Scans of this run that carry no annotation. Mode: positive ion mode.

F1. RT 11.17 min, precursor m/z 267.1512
- dominant, above 50% of base peak: 267.151
- major, 20-50%: 249.142
- minor, 5-20%: 129.984 265.135

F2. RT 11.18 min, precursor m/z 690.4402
- dominant, above 50% of base peak: 667.443 667.777 668.112
- major, 20-50%: 668.445
- minor, 5-20%: 668.783 687.503
- trace, below 5%: 226.947 555.425 648.095 648.433 666.773 669.114 688.508

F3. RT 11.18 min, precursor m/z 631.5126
- dominant, above 50% of base peak: 631.514
- major, 20-50%: 629.501
- minor, 5-20%: 158.961 226.947 319.221 321.233 323.248 562.505 563.507 628.518 629.438
- trace, below 5%: 90.976 317.169 319.181 320.222 322.237 324.251 331.254 333.198 344.247 345.235 347.250 362.921 562.410 564.513 628.749 629.087 629.926

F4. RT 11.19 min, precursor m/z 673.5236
- dominant, above 50% of base peak: 648.096 648.430 673.525
- major, 20-50%: 648.762 671.511
- minor, 5-20%: 226.943 265.956 365.130 649.096 649.429 670.507
- trace, below 5%: 129.980 158.961 337.097 361.229 363.244 648.029

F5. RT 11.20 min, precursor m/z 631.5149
- dominant, above 50% of base peak: 631.515
- major, 20-50%: 629.499
- minor, 5-20%: 158.961 226.947 321.236 323.250 562.507
- trace, below 5%: 90.976 143.105 294.937 319.185 319.215 322.240 324.250 331.257 333.198 333.268 344.250 347.211 347.263 349.264 563.511 628.404 628.514 628.741 629.081 629.928

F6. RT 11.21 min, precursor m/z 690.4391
- dominant, above 50% of base peak: 667.443 667.777 668.113
- major, 20-50%: 668.443
- minor, 5-20%: 668.788 669.114
- trace, below 5%: 687.519 688.505

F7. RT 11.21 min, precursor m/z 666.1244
- dominant, above 50% of base peak: 663.452
- major, 20-50%: 226.949 380.240 447.284 467.299 648.097 648.432 664.454
- minor, 5-20%: 351.217 389.240 409.257 438.280 467.804 496.326 505.324 525.341 621.402 648.763 662.544 664.519

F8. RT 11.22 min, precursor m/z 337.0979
- dominant, above 50% of base peak: 337.098
- minor, 5-20%: 335.177
- trace, below 5%: 267.146

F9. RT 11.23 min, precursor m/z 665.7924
- dominant, above 50% of base peak: 663.451
- major, 20-50%: 380.239 389.246 438.282 447.282 496.321 505.324 621.406
- minor, 5-20%: 409.260 438.778 467.302 467.799 525.344 563.366 648.097 648.437 662.538

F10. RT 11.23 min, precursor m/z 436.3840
- dominant, above 50% of base peak: 436.385
- minor, 5-20%: 434.371
- trace, below 5%: 242.245 434.446

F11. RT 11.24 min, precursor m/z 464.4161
- dominant, above 50% of base peak: 462.400 464.415
- trace, below 5%: 90.977 158.962 226.947

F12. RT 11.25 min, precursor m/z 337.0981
- dominant, above 50% of base peak: 337.098
- minor, 5-20%: 335.177
- trace, below 5%: 267.155

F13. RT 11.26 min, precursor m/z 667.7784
- dominant, above 50% of base peak: 667.443 667.778 668.112
- trace, below 5%: 666.771 667.107 667.244

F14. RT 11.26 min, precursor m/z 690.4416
- dominant, above 50% of base peak: 667.443 667.778 668.112
- major, 20-50%: 668.448
- minor, 5-20%: 668.781
- trace, below 5%: 669.110

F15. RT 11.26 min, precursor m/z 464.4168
- dominant, above 50% of base peak: 462.400 464.416
- trace, below 5%: 90.972 158.959

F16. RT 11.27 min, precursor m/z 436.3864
- dominant, above 50% of base peak: 436.385
- minor, 5-20%: 434.369
- trace, below 5%: 433.242

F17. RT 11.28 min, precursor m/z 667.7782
- dominant, above 50% of base peak: 667.444 667.778 668.113
- trace, below 5%: 667.104 667.991

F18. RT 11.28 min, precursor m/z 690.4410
- dominant, above 50% of base peak: 667.444 667.778 668.113
- major, 20-50%: 668.447
- minor, 5-20%: 668.781
- trace, below 5%: 669.114 687.431

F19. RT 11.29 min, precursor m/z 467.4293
- dominant, above 50% of base peak: 464.416 465.416 467.429
- minor, 5-20%: 129.985
- trace, below 5%: 465.226 465.324

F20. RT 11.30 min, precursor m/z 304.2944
- dominant, above 50% of base peak: 304.293
- minor, 5-20%: 80.049 91.054

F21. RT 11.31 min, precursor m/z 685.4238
- dominant, above 50% of base peak: 685.424
- major, 20-50%: 667.445
- minor, 5-20%: 667.780 668.113
- trace, below 5%: 668.448 682.120 682.452 682.788 683.124

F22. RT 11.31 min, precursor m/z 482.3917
- dominant, above 50% of base peak: 482.391
- major, 20-50%: 454.359 479.438
- minor, 5-20%: 455.366 480.444
- trace, below 5%: 462.398

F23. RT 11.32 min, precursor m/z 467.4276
- dominant, above 50% of base peak: 465.416 467.430
- major, 20-50%: 464.417
- minor, 5-20%: 129.985
- trace, below 5%: 158.959 197.972 226.949 465.321 465.349

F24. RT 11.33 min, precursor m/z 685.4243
- dominant, above 50% of base peak: 685.424
- minor, 5-20%: 667.446 667.780
- trace, below 5%: 668.115 668.448 682.118 682.453 682.790

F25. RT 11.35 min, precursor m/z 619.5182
- dominant, above 50% of base peak: 619.516
- major, 20-50%: 323.249 539.999 617.501
- minor, 5-20%: 309.235 321.236 324.252 393.963 477.977 558.007 616.474 617.420
- trace, below 5%: 158.960 226.949 307.219 319.258 322.235 351.948 353.947 413.969 415.961 455.981 457.976 475.985 540.996 617.351

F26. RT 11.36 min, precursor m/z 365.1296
- dominant, above 50% of base peak: 90.975 365.129
- major, 20-50%: 158.962
- minor, 5-20%: 161.016 226.948 243.094
- trace, below 5%: 226.926 363.210

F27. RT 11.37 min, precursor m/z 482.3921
- dominant, above 50% of base peak: 482.392
- major, 20-50%: 454.360
- minor, 5-20%: 455.362 479.429 480.443
- trace, below 5%: 456.364

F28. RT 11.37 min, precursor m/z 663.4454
- dominant, above 50% of base peak: 380.240 389.245 409.260 438.281 447.287 467.300 467.802 495.258 496.321 525.343 551.319 663.449
- major, 20-50%: 117.089 175.129 313.194 351.221 409.762 438.780 439.195 496.262 496.824 505.326 552.320 554.365 563.368 607.377 608.386 621.408

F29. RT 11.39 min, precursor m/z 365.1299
- dominant, above 50% of base peak: 90.975 365.129
- major, 20-50%: 158.961
- minor, 5-20%: 226.949 363.211
- trace, below 5%: 105.031 243.094

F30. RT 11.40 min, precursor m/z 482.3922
- dominant, above 50% of base peak: 482.394
- major, 20-50%: 454.361 479.438
- minor, 5-20%: 455.362 480.444
- trace, below 5%: 90.975 453.354 454.288 480.550

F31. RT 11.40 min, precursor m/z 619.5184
- dominant, above 50% of base peak: 619.517
- major, 20-50%: 323.250 539.996
- minor, 5-20%: 309.234 477.977 558.009 616.477 616.509 617.363 617.416 617.500
- trace, below 5%: 158.961 226.947 324.254 393.962 415.965 455.969 475.981 541.002 617.860

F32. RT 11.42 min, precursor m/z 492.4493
- dominant, above 50% of base peak: 492.449
- minor, 5-20%: 490.432
- trace, below 5%: 474.399 489.358 489.421

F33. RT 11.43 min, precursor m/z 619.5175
- dominant, above 50% of base peak: 619.517
- major, 20-50%: 539.996 616.502 617.504
- minor, 5-20%: 226.946 323.251 393.959 415.965 475.984 477.981 558.008 617.356 617.450
- trace, below 5%: 158.964 209.077 289.938 309.228 349.952 373.963 413.965 455.980 478.980 601.634 616.565 617.865

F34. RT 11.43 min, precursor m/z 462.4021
- dominant, above 50% of base peak: 462.402
- minor, 5-20%: 158.962
- trace, below 5%: 90.976 120.985 129.984 200.142 459.320 459.459 460.388

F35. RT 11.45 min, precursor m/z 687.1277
- dominant, above 50% of base peak: 687.128
- major, 20-50%: 667.780
- minor, 5-20%: 667.446 668.116 685.425
- trace, below 5%: 438.283 668.450 668.785 684.511 685.514

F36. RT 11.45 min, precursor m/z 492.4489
- dominant, above 50% of base peak: 492.449
- minor, 5-20%: 490.434
- trace, below 5%: 112.086 242.278 474.402 489.355 489.417 490.350

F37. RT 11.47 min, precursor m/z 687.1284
- dominant, above 50% of base peak: 687.129
- minor, 5-20%: 667.445 667.782 685.426
- trace, below 5%: 668.117 668.449 668.781 685.514

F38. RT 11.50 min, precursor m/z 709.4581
- dominant, above 50% of base peak: 686.795 687.129 687.464
- major, 20-50%: 687.798
- minor, 5-20%: 365.130 688.134 707.481
- trace, below 5%: 366.136 667.451 688.470

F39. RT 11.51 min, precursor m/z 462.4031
- dominant, above 50% of base peak: 462.403
- minor, 5-20%: 90.976
- trace, below 5%: 158.962 226.949 459.460

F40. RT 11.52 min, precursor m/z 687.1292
- dominant, above 50% of base peak: 687.129
- trace, below 5%: 667.448 667.781 668.119 668.454 685.430

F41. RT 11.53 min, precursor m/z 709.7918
- dominant, above 50% of base peak: 686.796 687.129 687.464
- major, 20-50%: 687.800
- minor, 5-20%: 365.130 688.133 707.482
- trace, below 5%: 688.468

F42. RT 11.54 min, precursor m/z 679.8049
- dominant, above 50% of base peak: 337.100 365.131
- minor, 5-20%: 117.089 175.131 338.102 351.220 366.132 380.241 389.244 409.262 409.768 438.283 438.785 447.289 467.304 467.802 496.326 496.833 505.329 525.345 676.554 676.778 677.113 677.447 677.520 677.554 677.787
- trace, below 5%: 525.848

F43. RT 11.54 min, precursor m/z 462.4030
- dominant, above 50% of base peak: 462.402
- trace, below 5%: 90.976 129.984 158.963 186.127 200.143 226.945 459.322 460.467

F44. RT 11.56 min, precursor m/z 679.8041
- dominant, above 50% of base peak: 365.131
- major, 20-50%: 337.101
- minor, 5-20%: 117.090 313.194 338.106 351.225 366.134 371.234 380.242 380.744 389.246 409.265 438.283 438.780 447.287 467.304 467.805 496.324 496.827 525.346 554.368 554.874 676.548 676.780 677.115 677.447 677.549 677.779

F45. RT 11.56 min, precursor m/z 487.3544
- dominant, above 50% of base peak: 487.355
- minor, 5-20%: 158.962
- trace, below 5%: 90.975 149.018 217.079 226.945 485.344

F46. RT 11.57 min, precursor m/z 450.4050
- dominant, above 50% of base peak: 448.388 450.404
- minor, 5-20%: 107.966 158.962 447.279
- trace, below 5%: 90.975 226.951

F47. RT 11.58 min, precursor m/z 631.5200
- dominant, above 50% of base peak: 321.236 631.521
- minor, 5-20%: 226.948 322.239 629.502
- trace, below 5%: 90.976 158.963 323.247 628.522

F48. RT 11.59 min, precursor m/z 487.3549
- dominant, above 50% of base peak: 487.355
- trace, below 5%: 90.976 217.082 485.303 485.341

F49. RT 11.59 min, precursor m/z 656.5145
- dominant, above 50% of base peak: 588.527 589.528 653.502 654.509
- major, 20-50%: 656.523
- minor, 5-20%: 315.156 337.101 339.103 590.533 654.423
- trace, below 5%: 338.098 375.241 653.349

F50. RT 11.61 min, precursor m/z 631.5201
- dominant, above 50% of base peak: 321.236 631.521
- minor, 5-20%: 322.239
- trace, below 5%: 226.949 323.250 629.509

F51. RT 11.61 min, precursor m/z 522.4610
- dominant, above 50% of base peak: 504.452 522.461
- major, 20-50%: 505.454
- minor, 5-20%: 520.446
- trace, below 5%: 386.378 506.457 520.570

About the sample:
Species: Homo sapiens
Instrument: impact
This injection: material: Stool; method: C18 RP-UHPLC, positive mode, Bruker Maxis Impact
Dataset: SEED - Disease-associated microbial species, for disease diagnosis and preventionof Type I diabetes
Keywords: SEED Grants, GNPS, Metabolomics, Type 1 Diabetes
Accession: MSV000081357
